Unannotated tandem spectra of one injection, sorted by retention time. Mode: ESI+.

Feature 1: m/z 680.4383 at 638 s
98.1073 365
106.0688 257
107.0837 281
108.0810 999
110.0908 383
150.1342 269
158.9610 311
230.1263 269
235.1378 263
243.1175 257
245.1481 323
261.1454 419
273.1649 383
275.1574 353
287.3164 287
295.2673 305
298.2815 275
303.1579 287
332.1981 359
377.2175 287
383.2247 311
424.2969 275
436.9297 269
445.2851 305
512.3400 269
519.3491 317
593.2722 461
604.4101 275
635.8381 287
657.6818 269
662.5957 353
677.3167 275
677.4171 407
677.4880 688
677.5372 299
678.1208 305

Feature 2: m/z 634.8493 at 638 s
107.0899 79
131.0522 73
135.0025 73
154.0612 87
158.9648 265
226.9501 332
228.2282 75
231.1297 80
247.2037 86
247.9010 77
291.2239 80
294.9382 77
331.2629 80
332.1509 77
342.0714 77
362.9242 276
430.9123 255
431.9182 82
469.2340 75
497.3518 143
500.8937 79
520.2992 98
523.2723 91
538.3022 384
539.3085 124
540.3139 94
552.2976 80
553.3037 84
565.3574 75
569.3096 213
595.3742 999
596.3804 491
601.4536 79
613.3920 107
633.2980 80
633.3428 87

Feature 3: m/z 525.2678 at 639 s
121.1009 331
122.0972 419
129.9857 287
160.0819 272
184.8887 353
200.1478 287
226.9520 412
227.2039 323
257.9685 375
258.1572 272
259.1237 272
265.9582 235
273.1811 345
279.1606 272
297.0897 345
299.1617 257
318.8625 265
320.8665 198
337.1310 265
388.8478 926
417.4212 331
442.3098 198
443.9334 279
455.3078 265
478.7962 272
482.3257 338
519.6118 265
522.3782 272
522.5962 999
523.2660 257
523.3063 265
523.3706 257
523.4203 338
523.5945 683

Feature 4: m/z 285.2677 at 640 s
101.0587 19
103.0759 37
103.1016 16
109.0993 18
115.0765 27
117.0910 20
123.1157 20
125.1000 18
131.1053 18
136.1197 18
139.1126 19
145.1206 29
153.1255 35
153.1687 18
157.1599 21
159.1371 34
163.1505 22
165.1632 17
168.1538 17
169.1558 21
173.1557 32
177.1631 18
185.1573 17
187.1659 24
191.1850 16
201.1859 35
209.1877 17
215.2000 20
219.2083 19
239.2376 47
255.2277 18
257.2468 999
258.2514 203
259.2526 33
275.2577 250
276.2587 48

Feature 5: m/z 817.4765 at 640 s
149.0198 141
158.9660 125
226.9500 252
226.9917 143
230.9911 303
267.0427 133
270.9797 125
279.1582 130
313.2779 125
315.2807 119
323.0314 133
341.0473 127
353.2656 292
354.2737 149
355.2676 141
362.9233 127
390.8564 168
404.3323 122
413.2623 206
494.5693 192
552.4988 190
579.2906 173
583.8777 163
591.0215 152
591.4935 999
591.7668 157
592.4974 387
593.4976 246
632.5167 122
633.5032 195
634.5035 135
747.4787 135
792.9129 122
814.5211 173
815.0822 246
815.5129 829

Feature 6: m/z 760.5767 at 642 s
84.0791 47
141.0141 41
144.1013 108
162.1090 46
165.0898 41
185.0796 46
226.9510 89
236.1511 329
237.1544 112
293.1363 45
298.9162 44
321.1470 41
345.2318 47
347.2648 53
382.3551 43
403.2384 48
456.3684 147
456.4271 44
472.9001 41
474.3831 999
475.3820 250
494.5612 41
502.4152 46
504.3699 108
504.4354 43
506.3790 71
522.3766 315
523.3151 41
524.3753 84
524.4235 73
563.2574 48
616.3818 50
741.6552 50
756.5416 63
757.5046 43
758.4807 46

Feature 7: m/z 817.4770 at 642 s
98.0449 122
149.0278 110
168.1210 137
205.2010 108
212.9785 127
216.9183 113
226.9481 225
240.2387 110
244.9721 108
251.1281 125
255.0286 130
297.2068 103
313.3169 122
329.2975 125
347.2092 120
353.2663 252
354.2747 110
391.0195 113
395.2773 115
425.1611 122
430.9173 105
441.2990 159
455.3138 117
479.1570 108
579.2916 171
583.3852 115
591.4978 999
592.5008 453
593.5059 135
618.3796 105
633.5110 159
683.4426 113
708.5331 120
712.4852 110
814.6559 113
815.5153 889

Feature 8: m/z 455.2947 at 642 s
155.0123 305
172.0036 240
175.0289 305
184.8875 311
189.0127 344
203.1280 266
238.1764 331
267.1382 311
289.0887 234
303.1530 273
315.1605 208
377.2471 324
395.1823 305
407.2487 260
411.2547 240
413.2689 999
413.3520 240
414.2654 876
415.2777 279
416.2136 279
431.3388 246
452.2275 435
453.2040 246
453.2992 253
453.3345 357

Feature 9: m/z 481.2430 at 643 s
121.1245 46
183.1003 54
196.1183 56
199.0444 93
238.2563 54
315.1567 49
316.1556 51
375.1934 61
413.2711 52
434.1540 59
441.2990 999
442.3022 446
443.2955 97
444.0907 61
459.2973 56
478.4864 52
479.2834 84
479.3315 78
479.3923 58

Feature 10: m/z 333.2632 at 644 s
115.0508 480
128.9353 765
129.9838 584
137.1315 571
144.1024 493
193.8746 610
197.9695 532
207.1374 597
236.1188 506
237.1566 467
249.1501 480
269.1411 467
288.1778 519
331.1294 661
331.1907 986
331.2213 999
331.2562 960
331.3141 467

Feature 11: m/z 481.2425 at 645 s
147.1163 35
147.1621 42
149.0950 40
168.0324 30
185.8945 33
214.1765 33
225.9463 40
252.7188 40
255.1640 34
301.1313 34
316.1575 31
329.1695 38
329.2352 34
331.1222 32
359.1341 32
371.1510 71
403.8080 36
410.1354 39
413.2852 35
423.3184 57
438.2876 32
438.5043 31
441.2976 999
441.4306 33
441.7024 31
442.2990 279
443.2969 64
443.3263 58
444.8408 37
447.0724 33
463.3643 40
464.2473 30
479.3367 116
479.4260 29

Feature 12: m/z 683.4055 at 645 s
130.1699 394
133.0879 432
158.9588 413
189.0938 404
190.9318 538
201.1266 413
207.0973 500
226.9521 999
229.1074 442
265.1531 413
275.1629 404
284.1714 375
285.2393 375
295.2697 500
320.8636 442
362.2372 519
371.2506 490
373.3088 423
381.2682 384
395.2120 384
395.2990 538
420.8856 375
430.9080 730
452.2675 451
529.2568 432
537.9224 413
583.4447 461
614.3295 404
615.3464 394
639.9257 384
679.4647 682
679.5893 404
680.3781 548
681.3894 845
681.4310 384
681.4504 423

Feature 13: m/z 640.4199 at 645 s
138.0700 294
147.0511 283
158.9676 322
194.0935 250
199.1332 266
201.1096 322
217.1283 244
226.9508 327
229.1164 289
261.1405 250
275.1627 289
301.1727 250
303.1896 405
311.9359 250
323.1922 377
329.2381 283
332.2748 255
333.2776 999
334.2799 444
346.2425 255
362.9395 311
373.2627 283
379.9325 283
432.3581 250
439.3192 422
441.3093 255
451.7767 355
481.3396 266
505.3834 261
558.2637 255
582.2928 261
595.4279 266
597.4561 283
637.4133 483
637.4322 361
637.4441 416

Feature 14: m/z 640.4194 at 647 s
158.9652 229
218.1236 162
219.0976 147
226.9499 147
235.1320 153
235.1686 162
241.1545 137
250.0147 156
251.1962 156
271.0118 159
272.1992 156
273.1456 144
275.1630 174
301.1174 165
308.1548 156
315.1897 232
321.8590 165
333.2734 999
334.2765 260
344.2212 156
362.9278 156
383.2130 147
407.1503 134
436.7806 134
437.8686 134
505.8552 147
508.1406 131
569.3182 281
573.8557 171
595.4280 251
597.4488 177
607.4238 134
635.1167 141
637.4461 251
637.5590 131
638.4434 131

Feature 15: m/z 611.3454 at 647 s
161.0561 70
161.1192 70
174.0974 72
180.0746 77
195.1072 75
235.1338 78
265.9611 93
271.1379 80
275.1588 78
291.1624 72
303.2109 74
316.1970 70
358.2000 77
404.9162 131
408.2191 106
433.2863 78
481.2304 203
512.3132 74
536.2878 203
537.2995 126
538.3044 93
538.3852 93
539.3828 104
556.3053 104
561.3679 173
563.3484 187
564.3539 150
565.4398 75
578.3086 98
578.3748 999
579.3790 442
580.3813 232
593.4050 98
608.3986 85
608.7549 102
609.4125 178

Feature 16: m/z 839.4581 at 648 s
135.0029 156
152.1214 188
158.9630 414
175.9616 174
226.9498 999
269.1187 163
295.1492 241
301.2527 163
329.0233 188
355.0805 198
362.9253 308
363.2688 216
373.2134 174
414.3466 205
420.3353 163
429.2443 202
430.9030 237
447.3468 174
456.8296 156
487.3673 156
495.3033 166
517.2305 195
527.2314 152
563.3453 177
566.8884 655
567.8891 174
583.2521 847
584.2605 549
634.8779 248
641.3592 205
691.3506 184
702.8574 361
703.6391 227
759.3554 174
771.4873 188
837.5806 361

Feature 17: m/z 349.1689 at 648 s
218.1740 539
249.1505 569
257.1265 460
278.1619 480
308.2567 410
321.0461 380
323.9803 350
333.2919 480
341.2301 509
347.1346 330
347.1746 999
347.2522 999
347.2971 360

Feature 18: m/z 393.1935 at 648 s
149.0248 530
149.1293 432
159.1172 432
163.1465 543
165.0867 456
167.0358 543
184.8868 432
197.1167 641
225.2801 493
226.9588 604
233.1561 469
239.9881 716
257.0020 555
325.0631 629
329.1303 518
333.2784 358
389.2571 629
390.2581 999
390.3210 518
391.1956 950

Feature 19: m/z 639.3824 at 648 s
145.1078 755
158.9700 780
159.1297 536
193.0472 585
214.1478 609
218.9213 548
222.0478 536
229.1168 573
235.1274 999
284.2680 512
287.2027 500
290.2394 561
294.1960 561
295.9498 512
303.0827 548
315.1975 999
330.2072 573
330.2361 536
343.2284 585
369.2638 524
373.2711 585
379.3709 695
379.9138 646
381.2416 573
383.2961 621
418.9573 548
429.3598 621
430.9221 597
438.1468 573
443.9018 536
502.2816 597
595.4302 914
595.6226 536
596.3834 597
629.4580 731
637.4352 901

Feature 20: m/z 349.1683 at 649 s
102.9966 333
111.0810 509
139.9873 472
217.0494 324
220.0947 574
265.9609 407
305.1128 398
305.2171 444
305.2519 351
319.2263 342
320.1366 296
346.2591 435
347.1364 305
347.1668 999
347.2109 435
347.2545 740

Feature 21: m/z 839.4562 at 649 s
158.9614 144
161.1368 75
172.1125 72
174.9308 70
206.0935 102
226.9514 999
226.9828 80
227.9542 90
230.9912 75
235.1598 74
250.1535 85
251.1334 69
270.9875 80
288.9929 79
328.2281 69
329.0146 85
329.1373 89
341.2005 70
377.1721 74
401.9294 70
430.9141 136
469.9210 75
470.2705 77
498.8915 115
566.8828 209
567.8935 131
570.2958 72
583.2515 472
584.2610 192
585.2499 90
625.3749 79
702.8597 142
769.6228 77
771.4899 131
772.4998 89
835.6502 80

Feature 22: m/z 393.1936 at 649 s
149.0243 999
163.1032 495
163.1210 603
215.1390 386
221.1145 376
226.9517 455
261.3110 366
277.1171 346
316.7775 395
322.9636 356
353.1740 376
361.2270 346
390.2647 593
391.1891 366
391.2344 583
391.2708 356

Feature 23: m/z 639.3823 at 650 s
135.0792 408
145.1029 408
158.9680 400
165.0815 391
175.1098 458
223.1433 383
224.1344 416
235.1299 724
245.1550 408
246.1469 433
260.1317 375
274.1880 583
275.1625 982
283.2597 366
285.2799 391
299.1663 366
303.1241 366
327.2625 383
343.2321 366
345.2323 974
346.2458 458
349.1909 383
349.3434 450
357.1960 583
374.2789 433
430.9321 400
432.9091 400
451.3416 391
453.3362 375
499.1061 375
526.0117 391
551.4155 375
569.3075 999
597.4495 408
636.6039 400
637.4404 841

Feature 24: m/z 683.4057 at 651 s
150.1248 226
199.1136 226
218.1354 221
226.9567 221
227.1146 285
233.1101 217
236.1561 384
239.1530 251
252.1339 261
253.1494 271
276.1768 236
295.2684 231
379.2231 261
425.3191 226
428.3297 340
446.3455 669
456.3782 231
462.3455 261
463.2403 217
474.3798 999
474.4354 320
517.3520 271
546.4073 261
566.7080 231
595.3790 217
606.3699 221
614.3415 236
636.8987 251
640.4798 276
641.4809 217
665.4655 231
679.4355 221
680.4269 266
680.5912 256
681.4929 512
681.5691 350

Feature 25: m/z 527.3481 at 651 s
135.0768 85
150.1467 87
175.1096 79
184.8892 90
193.1189 87
201.1661 92
203.1034 491
204.1059 220
205.1160 90
206.1248 94
226.9534 177
231.1181 115
235.1260 103
252.8771 87
273.3267 98
275.1195 83
275.1609 414
278.1117 103
329.2382 83
333.7239 81
345.2433 152
346.2437 147
347.2504 192
348.2615 120
372.2676 81
378.2355 81
381.0934 102
416.2969 79
456.3314 88
477.6748 87
492.5692 96
521.3522 83
524.3505 81
524.8571 94
525.2856 999
525.3591 81

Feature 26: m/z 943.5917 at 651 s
158.9627 221
165.1248 201
191.1355 192
194.9235 192
203.1043 307
226.9533 982
229.1195 192
265.9652 426
301.2246 176
318.2241 188
345.2412 184
347.1890 229
362.9271 188
403.9122 221
414.2731 184
438.5022 197
439.0339 209
441.0043 205
453.1992 180
466.2306 217
494.5652 999
495.5718 242
531.4065 188
583.3824 213
610.4591 188
659.3553 397
661.0917 180
661.3795 188
687.3843 237
688.7200 188
782.5792 344
803.9290 250
842.2960 258
939.5920 291
940.5752 180
941.8452 176

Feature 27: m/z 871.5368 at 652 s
150.1286 42
158.9648 60
226.9485 114
310.8367 39
337.2246 37
353.2410 39
354.9262 39
362.9248 60
420.3183 38
430.1966 38
430.9127 39
438.5010 218
439.5074 51
441.2973 424
442.3018 124
455.3112 236
456.3105 180
459.2138 78
471.2977 39
494.5651 56
495.3069 37
497.3020 43
520.2407 51
533.2518 361
534.2578 134
535.2606 70
566.8767 61
592.2678 449
593.2734 999
594.2785 395
595.2758 80
605.9043 58
840.5292 44
867.5480 61
869.5177 45
869.6705 40

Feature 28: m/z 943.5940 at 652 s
158.9613 242
167.0664 300
199.0995 295
226.9514 548
270.9824 248
291.2264 393
313.2660 242
315.1852 260
318.8633 260
352.2729 306
362.9242 260
365.1140 283
392.9443 260
417.3409 289
430.9080 416
431.9072 346
494.5598 422
498.9366 254
500.4714 295
501.9774 277
507.3828 300
528.3700 248
528.8082 260
534.9218 329
537.9132 416
655.4595 248
659.3644 999
660.3921 271
749.6291 271
781.5790 248
783.5814 260
828.8000 254
839.5001 277
879.7911 266
939.5749 427
941.6738 370

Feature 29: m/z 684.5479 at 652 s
111.1166 216
120.9851 250
129.9860 331
158.1068 231
180.1171 240
208.1412 231
216.9260 206
223.1311 216
225.1393 259
236.1475 547
237.1549 298
239.1283 240
250.1658 211
255.1640 245
257.1069 269
283.1692 231
291.1619 302
313.1744 226
342.1713 216
369.3052 226
392.9482 211
431.9237 245
446.3436 610
447.3384 413
447.9174 432
456.3566 235
457.3729 365
458.3656 231
458.4295 278
471.0385 259
474.3805 999
475.3860 802
547.3799 221
617.4118 211
681.4792 293
682.4462 221

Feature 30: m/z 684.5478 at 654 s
144.1032 155
162.1084 130
177.0535 139
226.9516 361
228.9630 190
236.1478 285
237.1541 133
243.1163 168
243.2082 130
249.1095 158
276.1638 155
313.2734 136
317.2026 126
339.0424 149
345.2460 142
346.2502 139
347.3228 139
361.2369 187
384.3291 234
400.2690 158
427.4523 126
432.3089 149
446.3492 809
447.9065 152
456.3658 196
456.5018 133
457.2377 142
474.3781 999
475.3764 411
478.3931 145
618.0110 168
646.8523 145
681.3915 250
681.4613 193
682.4175 152
682.7741 145

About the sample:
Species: Cyanobacteria
Acquired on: maXis
Preparation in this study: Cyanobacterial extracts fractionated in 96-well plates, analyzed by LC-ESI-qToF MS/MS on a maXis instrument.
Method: LC-ESI-qToF MS/MS, maXis
Title: Cyanobacteria
Accession: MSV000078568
